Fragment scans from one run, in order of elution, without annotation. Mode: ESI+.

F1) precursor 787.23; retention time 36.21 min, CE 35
strong (>30%): 317.12 479.16 480.08 626.04 770.13
medium (5-30%): 284.34 318.18 383.48 428.17 464.27 500.31 510.56 601.57 624.39 625.02 640.78 641.52 645.04 654.13 715.51 718.89 721.01 735.57 739.53 742.97 743.88 746.27 771.71
weak (<5%): 482.93 512.06 553.27 594.57 642.23 685.23 686.33 768.88

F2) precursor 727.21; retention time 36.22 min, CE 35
strong (>30%): 433.17 565.22 595.22
medium (5-30%): 415.24 434.24 475.16 566.17 577.14 596.27
weak (<5%): 271.18 313.10 314.13 337.21 367.29 397.15 416.17 445.23 476.10 499.34 578.13 607.21 608.23 709.26

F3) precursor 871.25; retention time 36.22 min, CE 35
strong (>30%): 577.21 595.20
medium (5-30%): 475.19 529.17 853.38
weak (<5%): 313.12 337.17 379.24 397.31 415.11 445.24 499.18 541.22 559.23 709.25 751.25 835.33 852.78

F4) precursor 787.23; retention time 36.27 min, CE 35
strong (>30%): 317.10 479.13 625.09 641.09
medium (5-30%): 463.07
weak (<5%): 302.13 359.26 383.25 427.20 444.54 461.13 521.02 568.29 571.56 589.39 607.09 640.33 751.30 769.16

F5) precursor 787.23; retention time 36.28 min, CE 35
strong (>30%): 317.11 479.04 480.16 625.13 640.98 642.09
medium (5-30%): 318.28 621.43 626.01 769.14
weak (<5%): 302.20 378.08 427.37 428.37 445.15 462.36 463.25 464.03 488.47 503.42 504.46 505.10 571.29 589.33 608.27 623.27 624.14 663.68 678.57 680.53 683.15 707.26 710.26 715.80 727.64 770.08

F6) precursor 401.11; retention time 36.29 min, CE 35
strong (>30%): 176.96 355.33 357.22 382.99
medium (5-30%): 161.48 169.29 177.95 187.23 199.01 227.41 228.47 239.06 241.29 256.04 283.24 285.48 286.18 310.68 315.37 325.94 327.14 335.18 338.26 345.10 349.44 352.06 359.10 364.26 373.15 384.13 391.95
weak (<5%): 208.82 255.23 323.09 343.17 347.42

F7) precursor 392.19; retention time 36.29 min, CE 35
strong (>30%): 213.05
medium (5-30%): 167.05
weak (<5%): 148.98 162.91 195.05 277.07 279.27 280.06 347.06 374.14

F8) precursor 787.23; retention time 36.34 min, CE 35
strong (>30%): 317.11 479.06 625.00 640.95
medium (5-30%): 318.00 463.03 480.06 642.03
weak (<5%): 273.06 301.76 359.16 401.15 427.11 446.17 461.30 464.22 504.91 506.12 558.81 589.02 605.01 606.99 623.06 626.13 656.64 738.45 752.44 763.99 769.13 770.39 771.42

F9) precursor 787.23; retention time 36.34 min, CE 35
strong (>30%): 317.11 479.07 480.11 481.11 626.02 627.07 642.07 643.00
medium (5-30%): 318.25 319.24 445.85 462.12 463.43 464.26 465.23 497.66 624.37 625.27 640.98 671.08 683.18 737.37 770.53 771.43
weak (<5%): 361.25 403.07 413.32 540.45 572.22 589.83 590.47 653.27 732.42 746.98 750.28 774.26

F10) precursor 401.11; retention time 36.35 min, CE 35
strong (>30%): 177.06 383.07
medium (5-30%): 175.26 202.18 203.16 217.20 221.07 237.14 239.13 272.20 283.25 286.03 312.13 316.94 319.10 327.38 339.30 355.58 356.73 357.41 364.23 365.20 369.27 370.81 376.26 384.12 385.08 392.73
weak (<5%): 145.01 227.10 229.40 257.13 311.28 343.96 347.28 393.72

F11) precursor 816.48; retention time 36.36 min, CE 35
strong (>30%): 341.18 440.16 458.07 557.24
medium (5-30%): 323.16 359.34 539.20 798.39
weak (<5%): 240.11 257.99 260.26 300.13 305.16 315.12 324.26 358.69 412.20 422.19 428.16 430.21 446.21 559.40 652.43 669.83 670.48 687.53 780.67 799.47

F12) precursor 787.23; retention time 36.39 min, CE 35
strong (>30%): 317.18 479.09 480.10 481.16 627.01 641.99 642.98
medium (5-30%): 318.21 319.08 360.18 427.96 463.22 465.18 504.30 624.33 625.87 641.12 770.23 776.51
weak (<5%): 341.26 361.23 373.26 376.41 462.19 470.44 521.67 525.07 577.40 631.13 663.92 682.99 684.54 723.33 761.31 771.01 777.53

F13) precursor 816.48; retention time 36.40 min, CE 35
strong (>30%): 341.10 440.13 458.16 557.17
medium (5-30%): 323.22 359.16 539.25 798.49
weak (<5%): 240.05 260.30 311.27 315.17 411.66 412.42 414.26 422.17 430.02 446.36 521.16 559.42 635.23 652.35 669.55 670.50 687.82 770.27 772.46 780.55 781.43

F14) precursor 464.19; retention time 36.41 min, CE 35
strong (>30%): 150.91 152.04 168.96 295.12 313.06 428.25 446.20
medium (5-30%): 232.10 242.13 260.23
weak (<5%): 166.14 278.32 284.21 296.11 302.28 314.24 317.27 333.64 335.38 389.29 420.47

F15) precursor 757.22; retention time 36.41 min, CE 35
strong (>30%): 475.20 529.10 577.21 619.25 739.30
medium (5-30%): 457.22 511.21 523.29 541.12 559.20 595.20 721.18 738.70
weak (<5%): 337.10 355.22 391.19 409.16 421.13 427.03 431.13 439.20 445.10 449.29 481.22 499.25 610.92 637.30 720.48 724.08

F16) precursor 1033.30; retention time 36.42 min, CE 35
strong (>30%): 1015.28
medium (5-30%): 595.22 853.31 997.29
weak (<5%): 415.12 475.08 541.15 708.82 743.34 757.01 811.10 835.31 852.68 871.00

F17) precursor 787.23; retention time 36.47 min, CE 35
strong (>30%): 317.07 318.11 479.00 480.16 481.23 625.25 627.08 643.04
medium (5-30%): 319.13 463.27 464.27 465.09 505.24 599.44 621.94 626.08 638.53 640.75 641.92 650.74 653.36 658.62 759.51 771.20
weak (<5%): 276.95 359.08 383.24 477.15 589.07 607.11 617.50 674.57 699.66 707.23 727.60 752.62

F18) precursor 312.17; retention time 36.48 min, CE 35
strong (>30%): 295.01
medium (5-30%): 162.91 294.37
weak (<5%): 132.83 145.06 258.94

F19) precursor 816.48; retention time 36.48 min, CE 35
strong (>30%): 341.18 440.14 458.17 557.19
medium (5-30%): 359.28 798.47
weak (<5%): 239.97 300.18 305.13 323.22 342.09 394.71 414.17 422.06 423.25 430.08 521.21 522.41 539.34 558.07 559.46 652.45 654.39 669.75 670.47 687.51 772.50 780.33 799.51

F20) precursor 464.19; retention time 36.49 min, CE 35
strong (>30%): 150.92 152.06 168.97 295.10 313.09 428.25 446.21
medium (5-30%): 232.17 260.18 302.14
weak (<5%): 242.20 314.49 335.12 410.27 445.61 454.86

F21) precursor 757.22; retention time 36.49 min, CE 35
strong (>30%): 529.21 577.29 619.23 739.11
medium (5-30%): 457.16 475.24 511.22 541.24 559.19 595.13 721.19
weak (<5%): 329.11 337.12 355.23 409.13 415.17 421.31 431.17 433.10 439.13 449.17 523.30 561.41 576.69 589.59 593.14 611.10 637.23 672.46 674.36 690.97 703.07 723.73 739.78 745.04 747.39

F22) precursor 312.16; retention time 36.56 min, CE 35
strong (>30%): 294.85
medium (5-30%): 162.90
weak (<5%): 258.89

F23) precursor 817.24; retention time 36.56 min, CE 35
strong (>30%): 347.14 440.12 458.15 509.13 557.18 670.98
medium (5-30%): 323.05 332.14 341.06 359.12 441.24 459.17 558.31 654.95 798.45
weak (<5%): 240.01 312.25 315.24 324.14 331.25 342.08 360.23 412.22 422.19 446.41 539.25 540.13 559.39 687.42 755.29 760.10 768.55 780.32 781.46 799.47 806.33

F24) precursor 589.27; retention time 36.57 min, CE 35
strong (>30%): 426.33 427.35
medium (5-30%): 425.30 461.82 522.89 535.94 544.37 570.28 571.41
weak (<5%): 187.21 215.18 258.11 264.22 325.50 371.34 391.17 397.07 399.15 401.53 408.46 428.22 436.24 447.83 452.28 458.21 475.90 477.74 495.33 496.55 512.21 521.33 529.27 534.87 540.42 572.34 574.54

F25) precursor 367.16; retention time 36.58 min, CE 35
strong (>30%): 348.28 349.24
medium (5-30%): 312.24 323.27 330.27 331.34
weak (<5%): 145.08 146.86 177.21 187.07 192.98 205.06 230.85 235.27 241.05 249.02 264.98 276.34 277.21 278.09 282.39 294.36 295.32 307.06 313.26

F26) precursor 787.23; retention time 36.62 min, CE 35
strong (>30%): 317.11 479.09 625.07 640.95
medium (5-30%): 463.11
weak (<5%): 302.11 359.09 427.26 445.16 461.14 505.19 588.25 607.05 768.48 769.56

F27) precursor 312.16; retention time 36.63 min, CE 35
strong (>30%): 294.81
medium (5-30%): 162.88
weak (<5%): 145.00 258.94

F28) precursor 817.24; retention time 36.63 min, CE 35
strong (>30%): 347.11 509.07 670.99
medium (5-30%): 332.13 440.22 458.11 655.02
weak (<5%): 341.22 359.32 459.22 557.22 558.32 798.71

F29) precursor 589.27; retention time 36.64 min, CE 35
strong (>30%): 425.34 426.32 427.33
medium (5-30%): 390.73 476.32 536.30 544.82 571.10
weak (<5%): 220.95 287.35 290.37 327.97 346.97 402.10 407.29 409.13 430.36 434.16 442.23 456.03 458.27 466.70 478.47 498.22 510.47 511.99 519.19 524.01 530.49 547.81 550.51 552.72 553.88 569.90 572.94 579.65

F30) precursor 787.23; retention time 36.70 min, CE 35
strong (>30%): 317.18 479.08 624.94 640.97
medium (5-30%): 463.08
weak (<5%): 302.03 359.15 427.32 445.15 503.22 588.44 589.31 607.24 768.31 769.24

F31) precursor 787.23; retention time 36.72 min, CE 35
strong (>30%): 317.09 479.09 625.03 640.95
medium (5-30%): 463.29 480.01 626.10 641.98 769.33
weak (<5%): 302.17 318.11 343.26 359.14 360.06 383.42 445.13 461.21 462.55 464.18 487.15 503.30 505.29 506.09 589.20 607.09 608.24 653.98 667.04 720.03 770.52

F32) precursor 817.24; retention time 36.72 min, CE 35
strong (>30%): 347.15 509.02 671.00
medium (5-30%): 654.97
weak (<5%): 332.12 341.19 440.19 458.30 557.17 654.19 799.09

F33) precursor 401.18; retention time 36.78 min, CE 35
strong (>30%): 238.99
medium (5-30%): 175.12 177.02 220.87 227.05 357.16 382.62 383.25 392.36
weak (<5%): 147.22 150.89 159.17 163.07 165.08 191.24 193.09 199.25 203.08 229.11 269.23 270.25 280.99 299.42 302.41 303.32 311.67 323.16 330.41 339.15 362.36 367.33 369.23 373.08 375.82 393.30 401.36

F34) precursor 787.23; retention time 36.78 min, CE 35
strong (>30%): 317.18 479.13 625.00 640.95
medium (5-30%): 463.21
weak (<5%): 302.09 325.24 343.24 359.00 425.09 426.97 445.33 461.39 505.18 571.20 589.25 607.14 750.34 768.11 769.20

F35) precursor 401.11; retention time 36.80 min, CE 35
strong (>30%): 239.15 383.13
medium (5-30%): 175.14 176.98 221.14 227.13 238.54 311.99 355.43 356.36 357.11 362.81
weak (<5%): 148.45 159.00 163.16 191.15 196.96 220.03 221.93 265.22 280.17 285.21 288.18 291.06 294.72 299.28 313.32 326.33 327.22 328.23 335.76 348.35 364.26 373.10 382.19 391.45

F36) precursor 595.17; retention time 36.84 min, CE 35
strong (>30%): 578.10
medium (5-30%): 457.17 458.11 476.17 500.30 512.21 524.24 530.21 542.09 560.14
weak (<5%): 475.41 482.31 511.17 529.42

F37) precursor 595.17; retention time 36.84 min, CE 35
strong (>30%): 579.18
medium (5-30%): 457.15 458.14 459.15 476.15 477.14 513.24 531.19 543.20 560.39 561.18 578.27
weak (<5%): 289.13 417.23 435.02 451.10 475.23 483.19 500.46 501.17 511.07 512.13 524.72 525.37 529.12 530.30 542.33 559.20 577.25

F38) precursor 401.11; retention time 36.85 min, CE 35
strong (>30%): 239.12 382.90
medium (5-30%): 176.99 221.08 238.48
weak (<5%): 133.10 145.00 146.93 159.23 173.12 175.06 178.96 188.95 190.93 193.08 195.11 203.11 227.13 299.03 311.21 312.06 312.76 313.73 326.24 339.16 357.15 373.13 383.71 392.33 401.32

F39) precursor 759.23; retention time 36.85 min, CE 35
strong (>30%): 512.15 577.74 579.08 596.94 626.18 740.16 741.14 745.62
medium (5-30%): 281.17 329.22 392.88 417.10 425.21 433.04 435.05 449.93 450.89 474.98 476.28 480.72 510.44 541.22 595.71 621.18 656.55 677.78 683.03 687.28 698.51 714.13 722.44 723.23 731.52 737.81 746.90 749.34

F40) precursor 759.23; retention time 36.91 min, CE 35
strong (>30%): 595.33 596.30 597.28 740.29 741.06
medium (5-30%): 281.08 289.20 312.27 331.14 373.33 375.19 393.18 433.05 435.26 441.21 451.07 459.23 560.81 578.04 579.16 607.46 613.04 626.19 627.34 628.10 638.68 668.02 670.65 672.30 682.23 683.22 686.11 702.75 714.41 715.39 722.09

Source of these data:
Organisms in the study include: Daucus carota, Capsicum annuum, Malus pumila, Brassica oleracea var. italica
Mass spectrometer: LTQ-FT (Thermo Fisher Scientific)
Sample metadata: organism: Citrus sinensis; isolate: KDRI2022_SE62_KP011; tissue: peeled fruit
Data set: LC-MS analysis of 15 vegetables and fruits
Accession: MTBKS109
